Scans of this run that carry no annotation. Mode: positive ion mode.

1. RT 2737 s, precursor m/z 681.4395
peak_mz	Intensity
663.5480	999
569.5831	639
424.4194	517
623.5677	464
664.6209	456
625.5475	427
419.2870	365
621.6727	315
423.4304	308
341.3795	299
662.6126	281
673.0606	272
184.1129	198
561.7170	178

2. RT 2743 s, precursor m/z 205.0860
peak_mz	Intensity
149.1292	999
188.1362	711
163.1274	548
135.1609	258
146.1605	184
147.0363	164
164.0105	146
83.1192	140
137.0819	111
160.1875	100
89.1257	78
177.1198	77
121.1477	68
161.1766	68

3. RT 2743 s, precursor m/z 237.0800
peak_mz	Intensity
195.0359	999
116.9681	516
237.0830	150
134.9786	81
152.9891	23

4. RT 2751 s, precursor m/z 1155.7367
peak_mz	Intensity
1070.7538	999
801.7920	712
479.6857	565
1025.7460	532
1057.3204	525
972.7781	518
1137.7615	508
871.7269	493
1035.4958	492
854.7368	427
864.8864	412
994.9305	373
891.7708	350
528.9935	342

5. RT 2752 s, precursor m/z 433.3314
peak_mz	Intensity
275.0876	999
289.0928	849
141.0501	519
127.0961	419
415.3427	394
85.0717	273
307.2410	160
148.9978	142
293.1144	138
99.0808	128
322.9754	89
321.0345	81
416.2884	63
375.4099	49

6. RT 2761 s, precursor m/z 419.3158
peak_mz	Intensity
275.1852	999
127.1080	461
149.0248	331
401.4156	281
293.1884	235
85.0941	118
402.3264	36
361.4429	35
363.3283	32
261.1800	29
247.0996	25
289.2753	24
307.3255	23
303.2637	22

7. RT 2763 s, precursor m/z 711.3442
peak_mz	Intensity
694.4314	999
693.7839	105
475.3581	56
337.3280	40
692.7412	33
695.1174	28
449.3575	23
575.6730	19
651.6335	16
652.6222	10

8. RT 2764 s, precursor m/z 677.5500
peak_mz	Intensity
184.0730	999
185.0766	273
186.0774	125
124.9998	22
104.1072	10

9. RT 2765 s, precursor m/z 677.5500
peak_mz	Intensity
184.0728	999
185.0837	311
659.6542	124
186.0837	121
658.6395	27

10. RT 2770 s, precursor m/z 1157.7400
peak_mz	Intensity
1139.8981	999
967.6422	530
1140.9034	517
930.0985	517
823.9779	424
1111.9602	418
895.3785	370
697.5704	322
1017.6948	289
632.3228	267
1012.1532	243
713.1970	225
705.7917	210
419.2892	206

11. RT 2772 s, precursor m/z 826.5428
peak_mz	Intensity
808.6703	999
767.5864	712
184.0386	669
641.5338	455
809.6356	346
794.8942	275
697.9950	273
728.6384	271
750.5732	223
738.5522	196
342.3774	178
643.7037	176
790.5140	162
741.7432	150

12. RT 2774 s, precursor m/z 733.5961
peak_mz	Intensity
184.0525	999
548.5013	429
715.6224	418
675.6206	342
716.6497	291
592.6281	200
185.0041	157
495.3782	124
697.5289	123
657.6302	89
673.6024	82
547.7350	78
714.5853	76
698.7120	69

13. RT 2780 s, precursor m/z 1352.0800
peak_mz	Intensity
676.6631	999
859.7316	669
675.6664	637
677.6534	606
860.7445	566
858.7850	323
690.7015	32
691.7379	29
658.7169	28
689.6426	27
858.0540	27
779.8354	14
367.2760	12
659.5965	11

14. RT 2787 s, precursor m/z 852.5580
peak_mz	Intensity
286.9749	999
794.7365	448
834.8766	326
765.6246	303
835.6604	265
816.5719	205
793.4587	197
763.6245	190
697.7192	185
698.7590	172
792.6311	159
818.6176	154
817.8312	139
717.0885	138

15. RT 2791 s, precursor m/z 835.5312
peak_mz	Intensity
817.7131	999
575.6393	548
750.6263	510
697.6182	477
481.2991	355
748.6675	287
776.6434	258
759.6293	190
777.6249	188
818.8290	165
455.3087	143
581.4334	134
799.8260	122
356.1657	121

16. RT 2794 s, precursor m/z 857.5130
peak_mz	Intensity
282.9919	999
597.5862	592
575.5688	416
615.6206	78
283.6876	60
576.2335	23
265.0823	22
621.3760	17
203.0251	13
598.4772	10
441.3699	10

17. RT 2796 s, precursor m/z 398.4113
peak_mz	Intensity
380.4586	999
381.4099	827
299.1344	634
352.4307	264
368.4536	161
338.4196	96
199.1292	85
363.3876	65
362.3483	55
342.3343	52
299.8273	44
356.3257	44
321.1559	40
128.0861	34

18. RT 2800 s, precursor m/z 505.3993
peak_mz	Intensity
487.4807	999
469.4330	110
488.3327	95
447.4297	89
449.4264	66
417.2773	55
497.0854	53
459.5208	53
445.4094	45
235.1113	44
431.4212	43
401.4407	40
429.3053	39
446.3667	37

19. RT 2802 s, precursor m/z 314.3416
peak_mz	Intensity
297.3452	999
272.2427	249
138.0925	101
152.1858	77
109.1504	64
279.2201	59
110.1087	55
299.3403	51
209.1832	47
142.0814	42
204.2489	41

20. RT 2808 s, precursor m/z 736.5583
peak_mz	Intensity
184.0730	999
551.4938	133
185.0772	102
104.1072	36
186.0762	34
550.4910	30
688.7227	29
106.8848	29
719.2929	28
684.8327	28
379.0289	26
276.8768	26
680.9854	22

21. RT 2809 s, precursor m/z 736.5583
peak_mz	Intensity
551.5538	999
678.5741	300
550.6187	176
549.5182	153
718.6176	108
184.0281	62
719.6744	55
677.5616	27
595.3927	23
552.4879	20
601.6877	20
577.6409	19
689.6730	16
553.5499	13

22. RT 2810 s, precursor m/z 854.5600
peak_mz	Intensity
286.9987	999
549.6154	484
837.7657	321
287.9025	217
836.8248	187
598.3929	55
575.6855	44
700.6038	38
288.9434	34
556.6731	33
304.9688	32
810.7123	31
649.8624	29
822.9399	29

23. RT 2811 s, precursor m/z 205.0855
peak_mz	Intensity
149.1234	999
187.1232	980
163.0223	739
145.1624	277
161.2052	236
148.1902	206
188.1251	185
177.2034	147
144.0096	88
162.0512	83
159.0769	65
121.8401	61
105.1174	47
81.1038	29

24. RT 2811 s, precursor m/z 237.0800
peak_mz	Intensity
195.0358	999
116.9680	918
134.9785	107
237.0831	59
152.9890	35

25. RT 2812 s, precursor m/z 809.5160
peak_mz	Intensity
184.0730	999
541.4217	198
146.9818	174
665.4128	113
724.5018	66
626.5153	54
185.0777	50
639.9904	48
642.8747	46
285.0171	43
481.4013	41
644.0958	40
496.1772	40
523.9904	39

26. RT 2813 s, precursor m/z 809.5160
peak_mz	Intensity
724.5920	999
750.6375	344
678.6877	342
624.6507	259
791.6030	232
184.1157	191
751.6801	151
749.7300	123
668.6432	86
677.9780	83
733.8700	73
773.5117	72
698.6678	69
774.6022	67

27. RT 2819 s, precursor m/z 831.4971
peak_mz	Intensity
283.0005	999
571.5746	585
549.5812	375
589.5492	55
813.7358	32
575.4073	25
265.0371	24
415.3892	13
203.1648	13
493.3741	10
595.3542	10

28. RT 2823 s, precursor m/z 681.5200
peak_mz	Intensity
184.0730	999
185.0766	369
186.0773	319
187.0808	46
124.9998	21

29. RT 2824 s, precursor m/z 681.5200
peak_mz	Intensity
184.0307	999
185.0225	439
186.0129	349
664.5085	130
186.9954	66
663.6899	48
623.6108	39
663.0741	18
569.4878	17
622.5939	14
621.5068	13
635.3685	11

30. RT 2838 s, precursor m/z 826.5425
peak_mz	Intensity
808.6237	999
739.5310	598
470.1836	454
641.6281	257
183.9963	234
767.6409	233
766.5347	231
782.9459	226
768.7496	214
809.8326	174
753.9465	138
793.8295	132
741.5914	98
706.4890	93

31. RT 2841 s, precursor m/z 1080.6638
peak_mz	Intensity
918.7188	999
919.7294	628

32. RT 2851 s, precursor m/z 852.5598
peak_mz	Intensity
287.0187	999
794.1458	572
767.7886	550
835.8059	537
765.7750	364
665.7105	351
809.3655	271
476.4553	262
834.6432	260
793.0786	237
706.5721	226
794.8790	215
669.9541	197
437.2699	189

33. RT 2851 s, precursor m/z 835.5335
peak_mz	Intensity
479.1860	999
475.2124	511
457.2036	420
497.2017	381
748.4915	226
567.4385	194
146.9815	155
339.2873	142
691.4330	138
184.0731	137
136.9400	116
343.1919	109
229.8863	66
432.1958	58

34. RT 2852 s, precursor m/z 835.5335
peak_mz	Intensity
497.2810	999
479.2224	569
475.2399	361
817.5511	214
750.6302	208
575.6022	89
748.6758	87
499.3331	57
776.6967	49
818.5378	35
481.3806	32
480.1893	31
777.6276	31
553.3448	30

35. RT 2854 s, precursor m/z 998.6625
peak_mz	Intensity
512.5990	999
836.6879	644
879.7233	274
980.7677	208
674.7416	139
880.6803	101
981.5562	84
673.9152	65
938.2310	54
477.3053	51
913.7205	50
680.4577	42
969.4047	41
842.9901	37

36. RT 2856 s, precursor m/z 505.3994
peak_mz	Intensity
486.9339	999
488.3889	805
496.9947	626
428.5040	569
193.2136	486
281.2220	458
442.0869	408
429.4626	329
469.5352	326
415.4651	307
205.1320	272
470.4525	265
163.2017	264
307.0064	262

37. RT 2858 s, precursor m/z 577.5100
peak_mz	Intensity
340.3458	999
339.3466	598
341.3388	381
265.2642	114
320.2878	113
237.2314	104
238.2320	99
266.2941	95
319.3318	71
322.3597	71
239.2526	65
559.5825	58
321.3177	57
263.2959	50

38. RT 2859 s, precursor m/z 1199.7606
peak_mz	Intensity
1182.9000	999
879.5627	996
575.6757	891
985.8715	657
987.6941	649
605.5856	631
1181.7435	564
1142.0673	549
625.4170	513
942.1265	496
607.2356	478
558.4218	450
1110.2330	430
596.3109	404

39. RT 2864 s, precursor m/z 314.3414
peak_mz	Intensity
296.3546	999
297.0005	126

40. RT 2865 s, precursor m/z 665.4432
peak_mz	Intensity
541.5637	999
607.5349	683
647.6598	622
609.5304	620
540.5086	597
646.8890	275
648.7065	161
630.7047	154
347.3182	147
471.4682	135
605.6441	112
608.4805	81
524.5634	78
553.3868	67

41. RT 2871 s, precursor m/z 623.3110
peak_mz	Intensity
606.2437	999
267.2502	459
322.0339	283
604.8839	92
567.3361	65
249.2693	30
268.1230	11
607.2433	11

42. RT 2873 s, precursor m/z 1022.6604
peak_mz	Intensity
518.5609	999
1004.7582	825
536.5818	724
860.7346	536
964.5756	234
937.7068	217
698.6799	165
680.7053	144
842.8104	139
1005.8295	127
879.6837	74
506.7029	70
948.5549	64
744.6976	54

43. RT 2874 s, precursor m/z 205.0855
peak_mz	Intensity
188.1642	999
187.2187	810
149.1317	412
177.2115	334
135.0909	306
143.1443	228
158.9844	122
99.1236	69
145.0682	60
178.2297	59
144.1368	49
109.1496	42
149.8513	39
119.1165	34

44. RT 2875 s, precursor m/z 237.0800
peak_mz	Intensity
195.0361	999
116.9682	523
237.0832	149
134.9787	81
152.9892	24

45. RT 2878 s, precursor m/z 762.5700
peak_mz	Intensity
184.0730	999
185.0766	137
577.5094	105
186.0775	55
264.2683	35
155.0099	32
621.5427	18
575.4949	17
576.5022	17
211.0356	15
104.1069	14
339.2894	12

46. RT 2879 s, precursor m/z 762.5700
peak_mz	Intensity
577.5939	999
575.6005	131
576.5958	130
704.6442	119
184.0136	93
744.6410	58
621.6887	51
703.6219	30
185.1125	23
578.5854	21
476.3695	19
675.6382	17
475.3686	16
745.6947	15

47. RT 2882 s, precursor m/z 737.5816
peak_mz	Intensity
183.9775	999
475.3064	102
719.6849	68
552.6145	45
184.7913	40
679.6272	32
601.6171	21
551.6140	20
245.2503	18
720.7197	17
550.6038	16
501.3758	16
339.3298	15
301.2181	13

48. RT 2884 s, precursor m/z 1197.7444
peak_mz	Intensity
1179.7423	999
906.9688	452
623.4044	310
832.3066	203
602.7922	177
917.0280	172
962.3733	159
782.3436	145
603.6298	139
1093.8956	139
853.8145	113
1167.8104	101
1123.9114	94
1161.9690	92

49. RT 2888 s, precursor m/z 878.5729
peak_mz	Intensity
286.9899	999
305.0007	150
184.0732	124
283.2642	84
435.1841	69
461.2111	59
265.0048	56
480.5350	55
869.1606	54
292.8011	49
559.6595	46
314.9332	42
106.8846	42
670.5969	42

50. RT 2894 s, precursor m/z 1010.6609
peak_mz	Intensity
992.7631	999
506.6091	204
848.6991	167
993.6606	116
951.7323	78
727.7576	71
726.7203	51
947.9528	51
830.7139	47
524.6393	42
967.3914	42
609.6404	37
780.5988	36
974.7806	35

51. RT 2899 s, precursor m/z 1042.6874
peak_mz	Intensity
556.5956	999
880.6592	551
718.6633	210
538.5917	135
1024.8179	74
718.0454	49
557.6248	23
862.8285	16
881.6581	12
520.6323	12
264.2828	10

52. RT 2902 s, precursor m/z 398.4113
peak_mz	Intensity
380.4186	999
356.4260	416
381.4527	367
299.2047	329
370.4015	155
352.2571	58
340.3856	58
357.3675	52
199.1460	46
300.3202	39
371.4568	34
337.8526	31
147.0498	31
342.3725	28

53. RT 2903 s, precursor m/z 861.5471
peak_mz	Intensity
601.5685	999
497.3254	676
843.6428	658
479.3126	355
501.3532	265
483.2866	258
844.7975	230
676.7665	189
299.0983	174
581.4852	124
499.4438	88
799.6207	83
715.4497	82
599.5192	78

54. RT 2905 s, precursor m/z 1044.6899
peak_mz	Intensity
882.7991	999
557.6521	999
558.6161	976
556.6641	607
720.7494	336
719.7294	250
1026.8577	223
539.6227	214
881.6852	176
540.5981	127
718.8602	116
538.7753	109
880.7214	95
883.7145	38

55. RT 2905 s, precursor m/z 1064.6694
peak_mz	Intensity
1064.6694	999
902.6176	103
903.6199	22
527.1574	6

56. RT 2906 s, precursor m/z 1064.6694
peak_mz	Intensity
902.8099	999
903.7941	522

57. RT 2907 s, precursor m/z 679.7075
peak_mz	Intensity
184.0731	999
185.0767	297
186.0772	149
340.3573	148
341.3603	128
124.9995	42
311.2907	11

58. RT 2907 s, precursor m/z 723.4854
peak_mz	Intensity
540.4747	999
664.4669	455
184.0733	272
146.9819	142
544.3455	31
146.8881	29
549.2861	28
286.8808	28
379.8154	28
222.0376	27
338.1337	26
171.8049	23

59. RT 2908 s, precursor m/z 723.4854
peak_mz	Intensity
664.5914	999
705.6613	259
706.5952	123
663.6079	117
704.7761	83
665.5580	57
540.6171	55
184.1037	50
625.6362	49
647.5571	42
538.4973	25
599.6376	24
687.6091	22
362.3439	18

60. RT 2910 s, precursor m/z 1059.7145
peak_mz	Intensity
573.6616	999
1041.8811	997
1015.5906	753
998.8843	634
726.7292	540
636.4639	497
878.6293	462
1016.7544	450
571.9404	442
243.2797	406
317.1765	405
1042.7922	404
617.5870	382
733.7443	341

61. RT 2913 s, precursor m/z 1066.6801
peak_mz	Intensity
1066.6769	999
903.6199	141
904.6234	96
902.6165	25
527.1580	8
528.1611	7
1065.1222	7

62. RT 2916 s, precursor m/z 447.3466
peak_mz	Intensity
289.1027	999
141.1078	575
307.1958	200
99.0922	139
149.0169	51
289.8101	37
287.9406	35
429.5070	11

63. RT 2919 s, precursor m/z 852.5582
peak_mz	Intensity
834.7306	999
835.7245	361
792.5653	248
793.6515	240
794.8672	186
765.7441	139
758.7866	127
496.1716	127
778.4594	126
538.5243	123
616.4814	103
811.0768	99
808.6707	96
760.5851	91

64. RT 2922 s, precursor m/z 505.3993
peak_mz	Intensity
487.5185	999
496.9549	174
445.4946	109
469.5579	77
447.4566	64
488.3580	63
283.0877	57
223.1768	48
417.1734	43
489.3506	42
449.3035	38
174.1189	33
429.3928	33
431.4424	32

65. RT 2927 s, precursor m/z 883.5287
peak_mz	Intensity
623.5599	999
282.9944	819
601.5948	389
641.5585	72
865.4675	23
624.4415	21
265.0358	19
603.4132	17
621.5365	13
203.0350	10

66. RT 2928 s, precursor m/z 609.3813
peak_mz	Intensity
591.6010	999
355.1002	828
592.4840	472
590.8807	272
551.6099	249
553.4535	193
549.4919	175
281.0862	77
550.7065	77
531.1071	69
577.4169	66
522.2675	65
296.3158	53
509.4399	52

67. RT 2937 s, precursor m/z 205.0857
peak_mz	Intensity
148.9749	999
187.0679	742
188.1200	629
163.0367	598
177.1910	227
121.0305	152
135.1039	130
104.0179	121
147.1422	95
123.1159	89
164.0209	77
159.1750	59
130.1205	56
113.0063	45

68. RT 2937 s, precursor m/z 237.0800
peak_mz	Intensity
195.0360	999
116.9681	530
237.0829	152
134.9786	84
152.9891	21

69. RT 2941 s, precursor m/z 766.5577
peak_mz	Intensity
184.0730	999
185.0767	136
431.2166	112
104.1070	88
583.3776	68
186.0773	57
490.2902	48
192.0025	44
146.9815	32
133.0857	30
120.9657	29
409.1733	29
457.2316	25
124.9998	23

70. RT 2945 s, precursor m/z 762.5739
peak_mz	Intensity
577.5978	999
704.6283	366
576.6294	192
184.0560	137
575.6516	129
744.7010	53
578.3174	46
621.6986	41
703.6737	25
185.0703	21
745.6993	18
702.6567	15

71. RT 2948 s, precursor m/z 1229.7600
peak_mz	Intensity
973.6553	999
1027.0774	754
978.2218	662
891.3810	634
747.5491	621
1185.0800	591
1213.0903	524
1172.1699	457
1212.2423	449
563.4816	427
864.7168	422
445.5121	394
1104.0652	374
571.4434	363

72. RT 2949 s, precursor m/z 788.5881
peak_mz	Intensity
603.6569	999
184.0754	234
730.6555	211
602.6505	146
601.6450	110
770.6453	50
729.6100	32
771.6406	21
604.6145	19
728.7952	11
185.1468	10

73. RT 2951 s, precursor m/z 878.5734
peak_mz	Intensity
287.0486	999
860.6562	608
861.7216	538
820.6271	431
283.2068	268
793.6284	250
818.7522	230
500.5575	166
834.6954	165
842.9449	149
615.6920	127
792.5707	124
547.4894	120
632.0876	119

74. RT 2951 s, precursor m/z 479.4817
peak_mz	Intensity
461.5290	999
151.1126	868
193.1727	704
443.5145	692
123.0789	589
109.0841	575
125.0854	511
137.0842	413
111.0870	401
165.1374	401
479.4774	350
179.1404	314
139.1111	272
191.1245	216

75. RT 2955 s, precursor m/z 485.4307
peak_mz	Intensity
467.4539	999
468.4630	376
427.2446	175
425.3831	142
476.2942	121
149.0318	114
429.4225	108
449.4705	94
385.3607	70
443.5299	68
477.1616	67
442.4145	66
233.1555	64
450.5062	60

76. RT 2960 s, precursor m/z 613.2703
peak_mz	Intensity
596.2092	999
239.1745	391
340.0062	183
339.3388	78
594.8000	41
325.2562	22
358.0698	18
221.1948	16
356.1750	14
357.1481	12
597.1019	11

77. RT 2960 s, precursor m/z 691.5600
peak_mz	Intensity
184.0731	999
185.0768	276
186.0774	125
124.9998	15

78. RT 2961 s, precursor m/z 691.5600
peak_mz	Intensity
184.0268	999
185.0084	319
673.6615	140
186.0105	113
672.6609	43

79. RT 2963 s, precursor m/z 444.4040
peak_mz	Intensity
426.4546	999
427.3588	967
115.1250	899
429.1149	318
428.0747	152
401.2978	120
384.4156	108
345.4079	82
121.1303	78
99.1182	77
282.3004	75
352.2327	73
386.4678	72
388.4751	72

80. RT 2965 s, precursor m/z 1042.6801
peak_mz	Intensity
1024.7627	999
880.7277	125
556.5891	123
862.7063	92
537.6584	92
536.6937	87
538.6337	58
861.7742	40
718.3151	35
879.9819	32
860.9838	28
555.5803	23
1025.8358	20
554.6167	19

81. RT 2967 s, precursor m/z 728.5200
peak_mz	Intensity
184.1093	999
668.5670	338
669.5486	124
544.5161	53
710.6700	33
667.5084	32
711.7042	28
545.6210	19
670.5698	16
603.7427	16
709.6920	12
390.3750	10

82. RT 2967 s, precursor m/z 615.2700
peak_mz	Intensity
598.3640	999
597.6799	300
239.2527	259
342.0795	102
241.3038	86
339.9380	76
596.8015	59
341.1932	49
596.0279	24
415.2849	19

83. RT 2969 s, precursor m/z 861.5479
peak_mz	Intensity
264.2682	999
265.2717	713
184.0728	270
252.2684	269
519.4986	228
521.5118	97
253.2715	91
282.2806	86
601.5159	83
537.5080	72
855.9133	66
109.0008	62
456.0475	60
493.9678	59

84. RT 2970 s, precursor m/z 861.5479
peak_mz	Intensity
519.5435	999
601.5469	996
537.5707	943
518.5391	509
536.5820	291
843.7460	256
521.6396	203
676.7454	185
730.6971	179
699.7217	170
520.5466	150
506.8335	93
844.7134	88
776.7002	86

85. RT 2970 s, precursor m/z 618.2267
peak_mz	Intensity
618.2258	999
311.2572	126
573.7647	63
96.0605	53
527.9842	51
159.1538	49
230.9700	49
120.0477	48
103.0151	44

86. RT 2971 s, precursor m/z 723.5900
peak_mz	Intensity
184.0731	999
185.0767	258
186.0774	110
540.4744	68
664.4680	26
124.9997	26
104.1071	10

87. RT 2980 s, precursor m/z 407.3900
peak_mz	Intensity
389.4053	999
323.2950	342
281.2211	290
267.2159	272
309.3074	259
295.2455	227
239.1924	225
253.2247	219
225.1923	202
361.3860	197
294.2446	195
351.3362	176
337.3190	170
211.1413	168

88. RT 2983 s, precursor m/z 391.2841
peak_mz	Intensity
279.1080	999
148.9773	984
113.0492	387
261.0254	222
166.9851	193
71.0882	139
373.3399	117
166.1379	19
205.1729	15
279.8391	14
251.0880	13
259.8388	12
374.2660	11
372.4076	11

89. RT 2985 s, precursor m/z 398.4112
peak_mz	Intensity
370.4038	999
380.3888	830
368.3887	154
355.3738	112
128.0698	107
300.3258	97
338.3755	91
296.3289	89
213.0525	85
97.1018	79
323.1139	76
253.8562	75
103.0750	73
281.7010	68

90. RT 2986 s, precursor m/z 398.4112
peak_mz	Intensity
380.4114	999
370.4134	559
299.1382	448
381.3124	362
363.3859	90
371.4054	86
352.4268	79
199.0515	76
354.4377	66
338.2260	61
272.2145	46
314.2693	46
128.0781	46
340.3958	41

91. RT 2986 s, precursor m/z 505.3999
peak_mz	Intensity
487.4930	999
488.3741	130
447.4858	124
445.4464	115
459.4661	109
497.0813	108
469.4961	89
431.5287	76
417.4368	57
449.4425	55
281.1840	51
446.3309	47
421.4727	44
473.5328	42

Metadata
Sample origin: Homo sapiens
Instrument: LTQ Orbitrap Velos
Sample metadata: material: primary human airway epithelial cells; treatment: mock infection; method: lipidomics, positive mode, LTQ Orbitrap Velos, HSS T3 column; extract: MPLEx chloroform/methanol, organic phase; time: 36 h
Title: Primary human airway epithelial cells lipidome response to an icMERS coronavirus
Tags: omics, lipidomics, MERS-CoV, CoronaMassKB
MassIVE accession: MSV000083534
